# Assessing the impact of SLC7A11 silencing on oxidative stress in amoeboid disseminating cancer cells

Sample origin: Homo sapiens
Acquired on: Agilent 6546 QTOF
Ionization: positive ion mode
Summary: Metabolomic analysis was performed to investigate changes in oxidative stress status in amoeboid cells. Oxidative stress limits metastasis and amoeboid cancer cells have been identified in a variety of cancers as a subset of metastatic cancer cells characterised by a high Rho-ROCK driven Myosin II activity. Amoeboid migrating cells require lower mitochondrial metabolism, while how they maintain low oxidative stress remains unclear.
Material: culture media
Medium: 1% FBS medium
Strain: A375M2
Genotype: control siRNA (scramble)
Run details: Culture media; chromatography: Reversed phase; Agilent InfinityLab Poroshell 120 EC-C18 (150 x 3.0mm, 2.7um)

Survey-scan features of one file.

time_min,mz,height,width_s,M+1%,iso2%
12.92,1069.151,1.4e4,5,-,-
12.92,1247.177,1.4e4,10,-,-
12.92,1426.361,1.3e4,8,-,-
12.92,1227.878,1.1e4,10,-,-
12.92,1227.735,1.0e4,7,-,-
12.92,1072.029,1.0e4,5,114,-
12.92,1455.187,1.0e4,5,-,-
12.92,1225.883,9.7e3,7,-,-
12.92,1227.454,8.8e3,7,-,-
12.92,1222.377,8.7e3,5,-,-
12.92,1225.191,8.2e3,6,-,-
12.92,1222.510,8.2e3,6,-,-
12.92,1223.172,7.9e3,7,-,-
12.92,1429.044,7.6e3,6,150,-
12.92,1227.748,7.5e3,11,-,-
12.92,1074.146,7.3e3,5,80,-
12.92,1252.894,7.0e3,6,-,-
12.92,953.361,6.8e3,4,-,-
12.92,1433.026,6.6e3,5,-,-
12.92,1250.740,5.9e3,5,-,-
12.94,291.115,2.5e4,5,-,-
12.94,247.070,1.9e4,11,-,-
12.94,1425.734,1.3e4,8,101,-
12.94,1425.569,1.1e4,9,62,-
12.94,950.590,9.8e3,5,213,-
12.94,209.113,9.5e3,4,-,-
12.94,951.247,8.9e3,7,-,-
12.94,1096.388,7.3e3,5,-,-
12.94,1197.452,6.7e3,6,-,-
12.94,1426.076,6.5e3,7,108,-
12.94,230.043,6.4e3,4,-,-
12.94,1252.738,6.2e3,6,-,-
12.94,1227.315,5.6e3,4,-,-
12.96,422.131,2.8e4,11,25,-
12.96,160.039,1.4e4,12,-,-
12.96,336.103,6.9e3,9,-,-
12.97,1239.608,5.8e3,8,-,-
12.99,1240.180,1.5e4,10,-,-
12.99,1240.032,1.4e4,6,-,-
12.99,1085.285,1.3e4,10,-,-
12.99,1446.541,1.1e4,11,-,-
12.99,1240.609,1.1e4,11,-,-
12.99,964.697,9.7e3,8,-,-
12.99,1446.692,9.2e3,8,-,-
12.99,1240.756,8.3e3,9,-,-
12.99,1446.728,6.8e3,10,-,-
12.99,1084.914,6.7e3,9,173,-
12.99,964.809,6.5e3,7,-,-
12.99,1243.183,5.8e3,6,-,-
13.01,1240.324,1.5e4,10,-,-
13.01,1085.161,1.2e4,10,81,-
13.01,1446.869,8.3e3,8,-,-
13.01,1085.432,6.3e3,8,-,-
13.02,1239.897,1.5e4,10,-,-
13.02,1240.045,1.4e4,11,-,-
13.02,1240.465,1.2e4,10,-,-
13.02,1240.480,9.4e3,13,-,-
13.02,1085.147,8.7e3,11,99,-
13.02,1446.377,8.7e3,10,95,-
13.02,1447.029,6.1e3,6,-,-
13.04,1240.337,1.2e4,7,-,-
13.04,277.136,1.2e4,5,-,-
13.04,1085.035,1.1e4,10,84,-
13.04,1085.173,9.8e3,6,100,-
13.04,1085.529,9.4e3,14,-,-
13.04,1239.749,9.4e3,11,-,-
13.04,425.130,8.8e3,8,-,-
13.04,1447.051,7.7e3,7,-,-
13.04,1240.637,7.4e3,6,-,-
13.04,1085.790,6.7e3,7,-,-
13.06,1447.201,5.7e3,8,-,-
13.06,1450.380,5.5e3,8,-,-
13.07,334.170,6.5e3,6,-,-
13.09,356.151,7.8e3,6,-,-
13.09,1240.203,6.7e3,15,-,-
13.12,1085.416,7.8e3,11,-,-
13.14,371.233,2.6e4,6,-,-
13.14,687.203,2.3e4,5,44,-
13.24,389.244,8.0e3,13,-,-
13.29,102.924,6.7e3,29,-,-
13.39,118.918,1.6e4,34,-,-
13.41,338.152,1.1e4,5,-,-
13.42,367.126,4.1e4,6,19,-
13.42,389.107,1.8e4,6,-,-
13.42,217.060,5.7e3,4,-,-
13.44,346.252,3.8e4,5,-,-
13.44,290.112,1.3e4,7,-,-
13.47,287.300,9.1e3,4,-,-
13.47,269.131,7.8e3,6,-,-
13.49,190.082,1.1e4,5,-,-
13.52,371.234,3.1e4,5,-,-
13.56,198.949,1.1e4,10,-,-
13.56,138.019,7.6e3,7,-,-
13.56,403.073,7.0e3,7,-,-
13.56,170.042,6.8e3,7,-,-
13.56,1239.161,5.5e3,6,-,-
13.57,441.603,3.6e4,5,46,-
13.57,883.100,3.4e4,6,42,-
13.57,1041.232,3.3e4,6,58,34
13.57,358.124,3.2e4,6,-,-
